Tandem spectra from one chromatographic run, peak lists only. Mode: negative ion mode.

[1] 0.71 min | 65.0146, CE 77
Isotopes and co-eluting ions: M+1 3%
++++ (60-100%) | 65.0146
+ (0-5%) | 64.0068

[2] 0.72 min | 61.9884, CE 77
++++ (60-100%) | 61.9885
++ (5-25%) | 45.9935

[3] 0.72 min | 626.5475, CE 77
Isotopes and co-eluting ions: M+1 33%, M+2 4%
++++ (60-100%) | 543.4056 95.3537

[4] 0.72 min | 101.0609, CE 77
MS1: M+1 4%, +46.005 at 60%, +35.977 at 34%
++++ (60-100%) | 101.0610
+ (0-5%) | 50.7344

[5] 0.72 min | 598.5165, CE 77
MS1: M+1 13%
++++ (60-100%) | 542.1816 283.2036 250.7295 241.0056 100.0283 97.9626 80.9110

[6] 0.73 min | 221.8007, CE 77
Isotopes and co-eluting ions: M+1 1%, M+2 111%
++++ (60-100%) | 123.9023
++ (5-25%) | 221.8009
+ (0-5%) | 61.9884

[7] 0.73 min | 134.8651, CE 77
++++ (60-100%) | 134.8656
+ (0-5%) | 99.9256 82.0410

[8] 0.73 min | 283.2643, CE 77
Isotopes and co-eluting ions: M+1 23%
++++ (60-100%) | 283.2644
+ (0-5%) | 283.2227

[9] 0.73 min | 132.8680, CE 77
++++ (60-100%) | 132.8681
+ (0-5%) | 106.0413 92.0254 65.0147 41.0145

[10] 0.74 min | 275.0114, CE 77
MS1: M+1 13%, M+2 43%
++++ (60-100%) | 106.0413
++ (5-25%) | 105.7653 98.9116 67.8313 66.6925

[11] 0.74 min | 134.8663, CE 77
++++ (60-100%) | 134.8656
+ (0-5%) | 99.9257

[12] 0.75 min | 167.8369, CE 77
++++ (60-100%) | 132.8681
++ (5-25%) | 167.8370

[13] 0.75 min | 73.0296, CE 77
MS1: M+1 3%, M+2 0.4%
++++ (60-100%) | 73.0296
+ (0-5%) | 73.0621

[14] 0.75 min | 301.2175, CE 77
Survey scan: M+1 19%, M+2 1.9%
++++ (60-100%) | 301.2176

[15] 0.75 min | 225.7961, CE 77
++++ (60-100%) | 125.9000
++ (5-25%) | 225.7962 127.8975 123.9022

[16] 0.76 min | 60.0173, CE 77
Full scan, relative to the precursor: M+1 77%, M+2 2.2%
++++ (60-100%) | 60.0173
+ (0-5%) | 59.9855

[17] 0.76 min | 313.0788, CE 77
++++ (60-100%) | 91.0221
+++ (25-60%) | 214.8331 74.9909 59.9674
++ (5-25%) | 212.8341 185.0076 116.9347 114.9365 81.9534 79.9575

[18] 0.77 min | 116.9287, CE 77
++++ (60-100%) | 116.9284
+++ (25-60%) | 99.9259
+ (0-5%) | 101.4230 75.2460 64.6600 59.5609

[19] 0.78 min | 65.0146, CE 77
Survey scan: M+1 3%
++++ (60-100%) | 65.0146
+ (0-5%) | 64.0068

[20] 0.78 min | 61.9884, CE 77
++++ (60-100%) | 61.9885
++ (5-25%) | 45.9935

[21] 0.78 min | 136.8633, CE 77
++++ (60-100%) | 136.8630
++ (5-25%) | 92.9773 59.0140
+ (0-5%) | 99.9252 93.0935 80.9655 78.9778 76.9704

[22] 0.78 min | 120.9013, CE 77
++++ (60-100%) | 121.0302 120.9015
+++ (25-60%) | 121.0524
++ (5-25%) | 121.0406

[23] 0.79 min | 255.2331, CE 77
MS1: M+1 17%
++++ (60-100%) | 255.2332
+ (0-5%) | 255.1411

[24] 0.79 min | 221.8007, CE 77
++++ (60-100%) | 123.9022
++ (5-25%) | 221.8007

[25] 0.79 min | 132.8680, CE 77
++++ (60-100%) | 132.8681
+ (0-5%) | 106.0409 65.0147

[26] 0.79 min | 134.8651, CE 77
++++ (60-100%) | 134.8656
+ (0-5%) | 99.9259

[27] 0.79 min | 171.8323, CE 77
++++ (60-100%) | 136.8630 134.8656
++ (5-25%) | 171.8317
+ (0-5%) | 83.0254

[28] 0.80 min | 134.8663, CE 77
++++ (60-100%) | 134.8656
+ (0-5%) | 99.9258

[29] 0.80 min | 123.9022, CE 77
++++ (60-100%) | 123.9023
++ (5-25%) | 41.0146
+ (0-5%) | 82.0411 82.0299 65.0146

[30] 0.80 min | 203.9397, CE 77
++++ (60-100%) | 106.0412
++ (5-25%) | 203.9396 125.9002 123.9025 114.9364

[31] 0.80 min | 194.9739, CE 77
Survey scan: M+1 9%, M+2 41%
++++ (60-100%) | 106.0413
++ (5-25%) | 194.9742 176.8958 132.8684 99.9260
+ (0-5%) | 76.9702 61.9885

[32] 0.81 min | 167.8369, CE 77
++++ (60-100%) | 132.8681
++ (5-25%) | 167.8370

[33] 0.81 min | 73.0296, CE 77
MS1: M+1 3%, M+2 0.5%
++++ (60-100%) | 73.0296
+ (0-5%) | 68.0501

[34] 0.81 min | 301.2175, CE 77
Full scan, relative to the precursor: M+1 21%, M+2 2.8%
++++ (60-100%) | 301.2175

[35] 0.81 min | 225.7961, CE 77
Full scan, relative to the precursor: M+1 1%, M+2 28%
++++ (60-100%) | 125.9000
+++ (25-60%) | 127.8974 123.9022
++ (5-25%) | 225.7961

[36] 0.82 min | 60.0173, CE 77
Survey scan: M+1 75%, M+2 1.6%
++++ (60-100%) | 60.0173
+ (0-5%) | 59.9855

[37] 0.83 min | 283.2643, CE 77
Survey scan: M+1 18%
++++ (60-100%) | 283.2643
+ (0-5%) | 283.3462

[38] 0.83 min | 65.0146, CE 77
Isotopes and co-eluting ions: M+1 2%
++++ (60-100%) | 65.0146
+ (0-5%) | 64.0068

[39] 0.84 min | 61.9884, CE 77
++++ (60-100%) | 61.9885
++ (5-25%) | 45.9935

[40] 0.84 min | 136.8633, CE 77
++++ (60-100%) | 136.8630
++ (5-25%) | 92.9775 59.0139
+ (0-5%) | 94.9809

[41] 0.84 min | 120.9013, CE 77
++++ (60-100%) | 120.9018
++ (5-25%) | 93.0355

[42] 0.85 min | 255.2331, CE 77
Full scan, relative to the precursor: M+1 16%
++++ (60-100%) | 255.2332
+ (0-5%) | 255.3032

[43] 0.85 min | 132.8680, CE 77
++++ (60-100%) | 132.8681
+ (0-5%) | 65.0145

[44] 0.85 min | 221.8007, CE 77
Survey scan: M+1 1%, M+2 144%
++++ (60-100%) | 123.9022
++ (5-25%) | 221.8008

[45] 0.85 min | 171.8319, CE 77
++++ (60-100%) | 136.8629 134.8656
++ (5-25%) | 171.8315
+ (0-5%) | 83.0251

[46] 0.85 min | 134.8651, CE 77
++++ (60-100%) | 134.8656
+ (0-5%) | 99.9259

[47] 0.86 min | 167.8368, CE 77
++++ (60-100%) | 132.8681
++ (5-25%) | 167.8370

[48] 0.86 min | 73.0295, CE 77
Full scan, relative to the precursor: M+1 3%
++++ (60-100%) | 73.0296
+ (0-5%) | 55.9847

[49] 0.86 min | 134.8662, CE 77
++++ (60-100%) | 134.8656
+ (0-5%) | 99.9259

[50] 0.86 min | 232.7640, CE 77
++++ (60-100%) | 134.8656 132.8681
++ (5-25%) | 214.9144 154.9483 75.0438
+ (0-5%) | 98.0881 64.8883

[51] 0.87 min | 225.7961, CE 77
++++ (60-100%) | 125.9000
+++ (25-60%) | 127.8975 123.9023
++ (5-25%) | 225.7963

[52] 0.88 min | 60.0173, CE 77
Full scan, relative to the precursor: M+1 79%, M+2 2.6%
++++ (60-100%) | 60.0173
+ (0-5%) | 59.9855

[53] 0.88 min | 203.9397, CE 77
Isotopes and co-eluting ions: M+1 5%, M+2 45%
++++ (60-100%) | 106.0412
++ (5-25%) | 203.9396 183.1420
+ (0-5%) | 191.1393 125.9004

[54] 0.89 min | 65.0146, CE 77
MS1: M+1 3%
++++ (60-100%) | 65.0147
+ (0-5%) | 64.0069

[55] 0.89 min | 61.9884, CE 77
++++ (60-100%) | 61.9885
++ (5-25%) | 45.9935

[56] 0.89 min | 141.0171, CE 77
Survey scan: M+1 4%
++++ (60-100%) | 59.0140
+ (0-5%) | 89.5784

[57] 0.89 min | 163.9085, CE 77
++++ (60-100%) | 66.0099
++ (5-25%) | 55.9721 50.0008 47.0024 41.9986

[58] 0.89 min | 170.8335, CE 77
++++ (60-100%) | 170.8336
+ (0-5%) | 104.2511 102.2889 51.8624

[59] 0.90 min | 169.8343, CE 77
++++ (60-100%) | 134.8657
+++ (25-60%) | 132.8681
++ (5-25%) | 169.8344

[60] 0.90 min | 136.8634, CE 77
++++ (60-100%) | 136.8631
+ (0-5%) | 99.9260 92.9776 76.9699 72.0712 65.0956 47.0616

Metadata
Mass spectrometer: Thermo Orbitrap Exploris 240
Run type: blank
Sample: material: Bacterial cells
Title: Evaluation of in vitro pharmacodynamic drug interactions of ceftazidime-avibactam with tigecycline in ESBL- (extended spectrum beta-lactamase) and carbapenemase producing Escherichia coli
